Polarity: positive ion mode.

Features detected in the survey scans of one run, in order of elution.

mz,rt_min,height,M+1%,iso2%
399.196,15.80,2.8e1,-,-
393.201,15.80,2.5e1,-,-
715.131,15.80,2.2e1,-,-
245.879,15.80,1.7e1,-,-
185.111,15.80,1.3e1,-,-
550.492,15.80,7.4e1,-,-
562.496,15.80,6.9e1,-,-
548.478,15.80,6.9e1,-,-
676.617,15.80,4.7e1,-,-
603.513,15.80,3.6e1,-,-
1167.559,15.80,1.7e1,-,-
538.497,15.81,7.5e1,53,-
648.586,15.81,6.5e1,-,-
529.331,15.81,4.8e1,-,-
587.487,15.81,2.5e1,-,-
568.541,15.82,5.9e1,-,-
496.446,15.82,3.4e1,-,-
146.983,15.82,3.3e1,-,-
229.134,15.82,2.5e1,-,-
337.258,15.82,1.5e1,-,-
622.582,15.83,7.8e1,-,-
574.497,15.83,6.2e1,-,-
634.575,15.83,6.1e1,-,-
508.451,15.83,4.7e1,-,-
577.503,15.83,4.1e1,-,-
633.565,15.83,4.1e1,-,-
511.474,15.83,2.6e1,-,-
142.988,15.83,2.0e1,-,-
165.989,15.83,1.7e1,-,-
110.021,15.83,1.4e1,-,-
624.575,15.84,5.6e1,-,-
625.601,15.84,3.7e1,-,-
115.967,15.84,1.7e1,-,-
610.579,15.85,6.4e1,-,-
637.590,15.85,3.2e1,-,-
630.546,15.86,5.6e1,-,-
975.480,15.86,4.4e1,-,-
619.544,15.86,3.8e1,-,-
546.460,15.86,3.5e1,-,-
514.488,15.86,2.6e1,-,-
715.146,15.86,2.5e1,-,-
406.314,15.86,1.8e1,-,-
676.605,15.86,5.4e1,55,-
596.559,15.86,5.3e1,-,-
485.317,15.86,5.1e1,-,-
574.482,15.86,5.1e1,-,-
678.627,15.86,5.1e1,52,-
680.636,15.86,4.2e1,-,-
651.598,15.86,3.0e1,-,-
663.610,15.86,2.8e1,-,-
657.566,15.86,2.1e1,-,-
970.508,15.86,2.1e1,-,-
782.501,15.87,3.4e1,-,-
586.481,15.87,2.9e1,-,-
570.557,15.87,2.9e1,-,-
621.379,15.87,2.0e1,-,-
683.591,15.87,1.7e1,-,-
557.556,15.87,1.5e1,-,-
215.118,15.87,1.3e1,-,-
606.544,15.88,8.1e1,-,-
636.599,15.88,6.3e1,-,-
617.380,15.88,5.3e1,-,-
522.460,15.88,4.6e1,-,-
692.639,15.88,3.9e1,-,-
704.646,15.88,3.0e1,-,-
542.522,15.88,2.9e1,-,-
694.649,15.88,2.5e1,-,-
145.959,15.88,2.4e1,-,-
527.493,15.88,1.9e1,-,-
110.021,15.88,1.4e1,-,-
604.531,15.89,8.2e1,-,-
536.480,15.89,7.2e1,-,-
596.562,15.89,6.1e1,-,-
567.522,15.89,5.2e1,-,-
652.611,15.89,5.0e1,-,-
510.461,15.89,4.9e1,-,-
600.372,15.89,4.3e1,-,-
600.500,15.89,4.1e1,-,-
555.536,15.89,3.0e1,-,-
699.579,15.89,1.7e1,-,-
594.549,15.90,8.1e1,-,-
618.544,15.90,7.1e1,-,-
650.596,15.90,5.8e1,-,-
565.509,15.90,4.4e1,-,-
609.568,15.90,4.2e1,-,-
621.553,15.90,4.2e1,-,-
737.409,15.90,3.6e1,-,-
614.522,15.90,3.4e1,-,-
544.454,15.90,2.6e1,-,-
138.980,15.90,1.4e1,-,-
590.522,15.91,7.7e1,-,-
380.194,15.91,5.1e1,-,-
831.461,15.91,2.3e1,-,-
655.532,15.91,2.2e1,-,-
584.550,15.91,2.2e1,-,-
283.257,15.91,2.2e1,-,-
622.572,15.91,7.9e1,-,-
610.576,15.91,6.9e1,-,-
629.534,15.91,3.5e1,-,-
102.132,15.91,1.7e1,-,-
738.443,15.91,1.4e1,-,-
441.288,15.92,8.2e1,-,-
648.594,15.92,5.9e1,-,-
628.528,15.92,4.2e1,-,-
413.249,15.92,3.8e1,-,-
549.486,15.92,3.1e1,-,-
186.978,15.92,2.9e1,-,-
706.668,15.92,2.6e1,-,-
606.552,15.93,8.1e1,-,-
591.524,15.93,4.7e1,-,-
512.483,15.93,4.2e1,-,-
678.613,15.93,4.1e1,-,-
645.558,15.93,2.9e1,-,-
492.421,15.93,2.4e1,-,-
927.167,15.93,2.3e1,-,-
550.488,15.94,7.4e1,-,-
815.443,15.94,4.6e1,-,-
700.606,15.94,3.0e1,-,-
528.521,15.94,2.2e1,-,-
643.549,15.94,2.1e1,-,-
215.116,15.94,1.8e1,-,-
646.577,15.95,5.9e1,-,-
397.267,15.95,5.0e1,-,-
623.580,15.95,4.0e1,-,-
528.511,15.95,2.3e1,-,-
698.593,15.95,2.3e1,-,-
618.553,15.96,7.1e1,-,-
554.525,15.96,7.0e1,-,-
602.512,15.96,5.6e1,-,-
579.523,15.96,5.4e1,-,-
649.600,15.96,4.3e1,-,-
686.596,15.96,3.3e1,-,-
573.469,15.96,2.2e1,-,-
787.394,15.96,2.1e1,-,-
667.621,15.96,1.9e1,-,-
568.530,15.97,7.6e1,-,-
576.500,15.97,7.3e1,-,-
663.609,15.97,3.5e1,-,-
808.485,15.97,2.3e1,-,-
881.430,15.97,1.8e1,-,-
182.185,15.97,1.6e1,-,-
540.511,15.97,6.3e1,-,-
624.591,15.97,5.7e1,-,-
560.480,15.97,4.8e1,-,-
621.567,15.97,4.2e1,-,-
647.582,15.97,3.8e1,-,-
643.534,15.97,2.7e1,-,-
535.464,15.97,2.5e1,-,-
521.462,15.97,1.9e1,-,-
142.992,15.97,1.5e1,-,-
633.367,15.98,6.8e1,-,-
678.624,15.98,5.4e1,-,-
630.547,15.98,4.8e1,-,-
670.567,15.98,3.6e1,-,-
708.639,15.98,2.6e1,-,-
682.578,15.98,2.3e1,-,-
527.491,15.98,2.0e1,-,-
644.562,15.99,5.6e1,-,-
614.513,15.99,4.5e1,-,-
569.353,15.99,3.9e1,-,-
537.473,15.99,2.7e1,-,-
467.247,15.99,2.0e1,-,-
638.605,16.00,5.6e1,-,-
642.546,16.00,4.5e1,-,-
728.644,16.00,2.1e1,-,-
250.171,16.01,8.1e1,-,-
548.472,16.01,5.0e1,-,-
520.441,16.01,3.1e1,-,-
435.271,16.01,3.0e1,-,-
561.473,16.01,2.7e1,-,-
717.641,16.01,1.7e1,-,-
554.515,16.02,6.5e1,-,-
294.279,16.02,4.2e1,-,-
628.530,16.02,4.1e1,-,-
577.501,16.02,3.6e1,-,-
670.582,16.02,2.8e1,-,-
684.582,16.02,2.4e1,-,-
601.505,16.02,2.1e1,-,-
861.404,16.02,1.7e1,-,-
726.610,16.02,1.6e1,-,-
332.278,16.02,7.5e1,-,-
576.505,16.02,6.8e1,-,-
562.489,16.02,5.9e1,-,-
677.629,16.02,3.7e1,-,-
641.535,16.02,3.7e1,-,-
275.266,16.02,3.4e1,-,-
525.486,16.02,3.1e1,-,-
712.612,16.02,2.3e1,-,-
312.417,16.02,2.1e1,-,-
732.687,16.02,1.7e1,-,-
545.433,16.02,1.3e1,-,-
588.501,16.03,5.3e1,-,-
275.257,16.03,4.2e1,-,-
589.500,16.03,3.6e1,-,-
611.589,16.03,3.1e1,-,-
630.534,16.04,5.8e1,-,-
664.611,16.04,5.5e1,-,-
637.600,16.04,4.1e1,-,-
338.318,16.04,3.3e1,-,-
635.583,16.04,3.3e1,-,-
661.588,16.04,2.9e1,-,-
691.619,16.04,2.8e1,-,-
113.018,16.04,2.5e1,-,-
103.962,16.04,2.2e1,-,-
556.538,16.04,2.1e1,-,-
256.138,16.04,2.0e1,-,-
413.253,16.05,4.1e1,-,-
690.638,16.05,3.8e1,-,-
527.501,16.05,1.9e1,-,-
590.518,16.06,7.5e1,59,-
550.492,16.06,7.3e1,56,-
610.576,16.06,6.3e1,-,-
569.541,16.06,3.7e1,-,-
684.590,16.06,3.3e1,-,-
555.525,16.06,3.2e1,-,-
704.629,16.06,3.1e1,-,-
700.598,16.06,2.8e1,-,-
634.579,16.07,7.5e1,-,-
553.502,16.07,4.6e1,-,-
563.484,16.07,3.8e1,-,-
675.602,16.07,2.9e1,-,-
698.592,16.07,2.5e1,-,-
655.547,16.07,2.4e1,-,-
570.548,16.07,2.4e1,-,-
226.947,16.07,2.0e1,-,-
654.622,16.07,1.9e1,-,-
718.677,16.07,1.9e1,-,-
632.562,16.08,7.3e1,-,-
646.569,16.08,7.2e1,-,-
612.592,16.08,3.2e1,-,-
523.464,16.08,2.7e1,-,-
659.564,16.08,2.7e1,-,-
112.519,16.08,2.2e1,-,-
754.651,16.08,1.6e1,-,-
648.586,16.08,7.6e1,-,-
538.491,16.08,7.5e1,-,-
638.594,16.08,5.3e1,-,-
508.445,16.08,3.9e1,-,-
700.615,16.08,3.6e1,-,-
532.450,16.08,2.6e1,-,-
243.882,16.08,2.3e1,-,-
518.433,16.08,2.0e1,-,-
644.561,16.09,5.2e1,-,-
540.499,16.09,5.0e1,-,-
666.617,16.09,4.8e1,-,-
548.477,16.09,4.6e1,-,-
589.512,16.09,3.4e1,-,-
603.526,16.09,3.1e1,-,-
565.507,16.10,4.7e1,-,-
143.963,16.10,3.6e1,-,-
804.460,16.10,3.0e1,-,-
500.487,16.10,2.0e1,-,-
663.407,16.10,1.4e1,-,-
568.538,16.11,7.7e1,-,-
596.561,16.11,7.0e1,-,-
560.469,16.11,3.8e1,-,-
542.514,16.11,3.6e1,-,-
629.520,16.11,3.2e1,-,-
526.492,16.12,4.9e1,-,-
633.378,16.12,3.3e1,-,-
537.477,16.12,3.2e1,-,-
513.489,16.12,1.7e1,-,-
674.596,16.13,4.9e1,-,-
623.576,16.13,4.2e1,-,-
583.558,16.13,3.6e1,-,-
141.983,16.13,3.4e1,-,-
546.461,16.13,3.2e1,-,-
782.531,16.13,2.8e1,-,-
182.962,16.13,2.6e1,-,-
694.632,16.13,2.2e1,-,-
544.435,16.13,2.1e1,-,-
576.504,16.13,7.7e1,-,-
139.989,16.13,5.1e1,-,-
649.588,16.13,4.1e1,-,-
569.549,16.13,3.5e1,-,-
496.441,16.13,3.5e1,-,-
660.592,16.14,6.4e1,-,-
688.617,16.14,4.9e1,50,-
631.541,16.14,4.1e1,-,-
508.443,16.14,3.8e1,-,-
645.562,16.14,3.7e1,-,-
615.512,16.14,3.0e1,-,-
182.190,16.14,2.3e1,-,-
606.348,16.14,1.9e1,-,-
100.017,16.14,1.8e1,-,-
610.568,16.15,7.3e1,-,-
689.602,16.15,3.3e1,-,-
539.489,16.15,3.1e1,-,-
561.466,16.15,2.4e1,-,-
102.097,16.15,1.5e1,-,-
662.597,16.16,5.9e1,-,-
628.538,16.16,4.6e1,-,-
567.521,16.16,4.4e1,-,-
139.991,16.16,4.4e1,-,-
273.155,16.16,3.3e1,-,-
686.598,16.16,3.3e1,-,-
730.663,16.16,3.2e1,-,-
641.527,16.16,2.2e1,-,-
186.977,16.16,2.0e1,-,-
676.608,16.17,5.2e1,-,-
599.362,16.17,5.0e1,-,-
311.304,16.17,3.7e1,-,-
268.218,16.18,6.5e1,-,-
593.537,16.18,6.0e1,-,-
250.168,16.18,4.8e1,-,-
569.533,16.18,3.2e1,-,-
547.454,16.18,2.7e1,-,-
102.131,16.18,2.3e1,-,-
590.526,16.19,7.2e1,-,-
652.615,16.19,5.2e1,-,-
534.457,16.19,4.2e1,-,-
642.541,16.19,4.1e1,-,-
692.642,16.19,4.1e1,-,-
625.602,16.19,3.6e1,-,-
215.121,16.19,2.5e1,-,-
521.441,16.19,2.4e1,-,-
243.879,16.19,1.9e1,-,-
582.547,16.19,8.1e1,-,-
691.630,16.19,3.1e1,-,-
182.960,16.19,2.2e1,-,-
136.024,16.19,1.5e1,-,-
100.013,16.19,1.3e1,-,-
553.509,16.20,4.8e1,-,-
617.522,16.20,4.4e1,-,-
687.590,16.20,3.1e1,-,-
535.452,16.20,2.9e1,-,-
665.624,16.20,2.6e1,-,-
701.610,16.20,2.2e1,-,-
748.681,16.20,2.0e1,-,-
616.532,16.21,5.8e1,-,-
522.459,16.21,4.4e1,-,-
567.530,16.21,3.7e1,-,-
631.534,16.21,3.4e1,-,-
529.382,16.21,2.1e1,-,-
707.665,16.21,1.7e1,-,-
602.520,16.22,5.4e1,-,-
581.538,16.22,4.7e1,-,-
567.383,16.22,4.4e1,-,-
651.607,16.22,3.6e1,-,-
471.300,16.22,2.0e1,-,-
697.622,16.22,1.6e1,-,-
486.476,16.22,1.5e1,-,-
562.491,16.23,5.7e1,-,-
649.588,16.23,4.6e1,-,-
609.562,16.23,4.4e1,-,-
700.619,16.23,3.1e1,-,-
535.463,16.23,2.8e1,-,-
685.570,16.23,2.1e1,-,-
518.443,16.23,2.1e1,-,-
143.959,16.24,3.3e1,-,-
466.400,16.24,2.0e1,-,-
509.433,16.24,1.6e1,-,-
304.963,16.24,1.3e1,-,-
634.099,16.24,8.3e1,-,-
655.555,16.24,3.3e1,-,-
338.328,16.24,3.2e1,-,-
696.607,16.24,3.0e1,-,-
540.312,16.24,2.2e1,-,-
112.519,16.24,1.4e1,-,-
702.626,16.25,3.4e1,-,-
482.431,16.25,2.3e1,-,-
383.252,16.25,1.9e1,-,-
607.549,16.26,5.3e1,-,-
636.109,16.26,3.9e1,-,-
537.476,16.26,3.3e1,-,-
520.442,16.26,2.9e1,-,-
498.461,16.26,2.8e1,-,-
598.578,16.26,2.8e1,-,-
226.946,16.26,2.6e1,-,-
650.597,16.27,6.5e1,-,-
644.550,16.27,5.3e1,-,-
583.552,16.27,3.9e1,-,-
512.472,16.27,3.5e1,-,-
572.480,16.27,3.3e1,-,-
670.579,16.27,3.2e1,-,-
625.594,16.27,2.6e1,-,-
525.491,16.27,2.1e1,-,-
484.454,16.27,2.0e1,-,-
507.426,16.27,2.0e1,-,-
927.154,16.27,1.9e1,-,-
144.984,16.28,6.9e1,-,-
621.558,16.28,4.6e1,-,-
651.585,16.28,4.2e1,-,-
603.523,16.28,3.9e1,-,-
102.136,16.28,1.7e1,-,-
590.516,16.29,7.9e1,-,-
662.593,16.29,5.6e1,-,-
635.573,16.29,4.9e1,-,-
652.610,16.29,4.4e1,-,-
614.516,16.29,4.2e1,-,-
558.455,16.29,2.5e1,-,-
632.559,16.30,8.0e1,-,-
676.614,16.30,5.0e1,-,-
526.492,16.30,5.0e1,-,-
664.605,16.30,4.9e1,-,-
540.509,16.30,4.9e1,-,-
647.580,16.30,3.5e1,-,-
811.418,16.30,3.0e1,-,-
319.288,16.30,2.3e1,-,-
573.466,16.30,2.2e1,-,-
